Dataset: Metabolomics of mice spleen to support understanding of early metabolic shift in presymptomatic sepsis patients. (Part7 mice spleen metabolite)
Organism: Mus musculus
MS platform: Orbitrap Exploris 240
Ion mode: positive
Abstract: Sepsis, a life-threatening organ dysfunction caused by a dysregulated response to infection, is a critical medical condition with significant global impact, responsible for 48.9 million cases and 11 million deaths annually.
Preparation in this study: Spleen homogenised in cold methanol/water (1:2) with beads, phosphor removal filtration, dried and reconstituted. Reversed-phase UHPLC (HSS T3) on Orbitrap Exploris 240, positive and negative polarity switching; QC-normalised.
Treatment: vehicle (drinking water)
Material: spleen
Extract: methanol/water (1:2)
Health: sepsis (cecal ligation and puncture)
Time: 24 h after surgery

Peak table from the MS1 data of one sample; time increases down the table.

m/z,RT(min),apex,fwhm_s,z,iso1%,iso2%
331.234,5.24,1.8e6,3,1,15,-
345.250,5.24,9.5e5,3,-,-,-
513.964,5.24,9.3e5,3,3,79,-
389.251,5.24,6.4e5,3,1,20,-
478.251,5.24,6.0e5,4,-,-,-
431.215,5.24,5.2e5,3,2,50,-
290.135,5.24,4.0e5,3,-,-,-
329.182,5.24,3.5e5,4,-,-,-
437.215,5.24,3.3e5,3,-,-,-
272.124,5.24,3.0e5,3,-,-,-
354.214,5.25,1.7e6,3,-,-,-
365.218,5.25,1.3e6,3,-,-,-
375.260,5.25,8.8e5,3,-,-,-
357.250,5.25,5.5e5,4,-,-,-
190.121,5.25,5.0e5,3,-,-,-
289.048,5.25,4.8e5,3,-,-,-
372.671,5.25,4.5e5,3,2,52,-
429.188,5.25,4.5e5,3,-,-,-
499.267,5.25,3.5e5,4,2,54,-
409.220,5.25,3.4e5,3,-,-,-
439.750,5.25,3.0e5,4,-,-,-
177.102,5.26,2.7e6,3,-,-,-
324.192,5.26,2.2e6,3,1,15,-
290.086,5.26,2.1e6,3,1,10,-
302.182,5.26,1.6e6,3,-,-,-
535.201,5.26,1.6e6,3,-,-,-
407.250,5.26,1.4e6,2,-,-,-
669.295,5.26,1.4e6,3,1,37,-
345.213,5.26,1.3e6,3,-,-,-
451.229,5.26,8.3e5,3,-,-,-
239.648,5.26,5.8e5,3,-,-,-
153.054,5.26,5.3e5,3,-,-,-
317.182,5.26,5.0e5,3,-,-,-
629.325,5.26,4.8e5,3,-,-,-
306.060,5.26,4.8e5,3,-,-,-
153.041,5.26,4.0e5,3,-,-,-
135.030,5.26,3.4e5,3,-,-,-
402.271,5.26,3.4e5,3,-,-,-
120.066,5.27,2.7e6,3,-,-,-
283.129,5.27,2.3e6,3,1,14,-
260.160,5.27,2.0e6,3,-,-,-
241.116,5.27,1.7e6,3,-,-,-
486.230,5.27,1.3e6,3,-,-,-
288.155,5.27,1.2e6,3,-,-,-
201.123,5.27,1.1e6,3,-,-,-
447.269,5.27,8.3e5,3,2,45,-
395.229,5.27,7.8e5,2,-,-,-
430.314,5.27,5.6e5,3,-,-,-
171.113,5.27,5.5e5,3,-,-,-
359.193,5.27,5.2e5,3,-,-,-
215.660,5.27,5.1e5,3,-,-,-
727.860,5.27,4.2e5,3,2,64,-
357.213,5.27,3.4e5,4,-,-,-
485.576,5.27,3.4e5,3,-,-,-
327.190,5.28,7.4e5,3,-,-,-
482.708,5.28,7.0e5,3,2,56,-
546.326,5.28,5.0e5,3,-,-,-
466.739,5.28,4.8e5,3,-,-,-
441.246,5.28,4.4e5,3,-,-,-
260.197,5.30,2.7e6,3,1,12,-
389.209,5.30,7.6e5,3,-,-,-
342.156,5.30,3.8e5,3,-,-,-
279.690,5.30,3.2e5,3,-,-,-
428.262,5.30,3.1e5,3,-,-,-
333.192,5.31,1.9e6,3,1,19,-
346.197,5.31,1.9e6,3,-,-,-
235.111,5.31,1.6e6,3,-,-,-
359.240,5.31,1.1e6,5,1,15,-
229.663,5.31,9.1e5,3,-,-,-
746.395,5.31,8.8e5,3,1,41,-
469.965,5.31,7.3e5,3,-,-,-
387.272,5.31,6.2e5,3,-,-,-
704.443,5.31,4.2e5,3,-,-,-
120.081,5.31,4.0e5,3,-,-,-
455.284,5.32,2.2e6,3,1,22,-
551.323,5.32,1.1e6,3,1,27,-
116.071,5.32,9.2e5,4,-,-,-
331.234,5.32,7.6e5,3,-,-,-
361.245,5.32,6.6e5,3,-,-,-
317.079,5.32,6.6e5,3,-,-,-
488.283,5.32,5.7e5,3,-,-,-
661.315,5.32,5.1e5,3,-,-,-
414.271,5.32,5.0e5,4,-,-,-
367.150,5.32,4.7e5,3,-,-,-
255.111,5.32,4.3e5,3,-,-,-
440.262,5.32,3.4e5,3,-,-,-
423.260,5.32,3.2e5,4,-,-,-
239.137,5.33,3.1e6,3,-,-,-
320.175,5.33,1.8e6,3,-,-,-
375.239,5.33,1.6e6,3,1,22,-
118.086,5.33,1.3e6,20,-,-,-
218.152,5.33,7.5e5,3,-,-,-
199.144,5.33,5.9e5,3,-,-,-
724.030,5.33,5.8e5,3,-,-,-
723.829,5.33,5.6e5,3,-,-,-
302.196,5.33,4.3e5,3,-,-,-
402.246,5.33,4.1e5,3,-,-,-
405.253,5.33,3.8e5,3,-,-,-
317.218,5.33,3.5e5,3,-,-,-
560.286,5.33,3.1e5,3,-,-,-
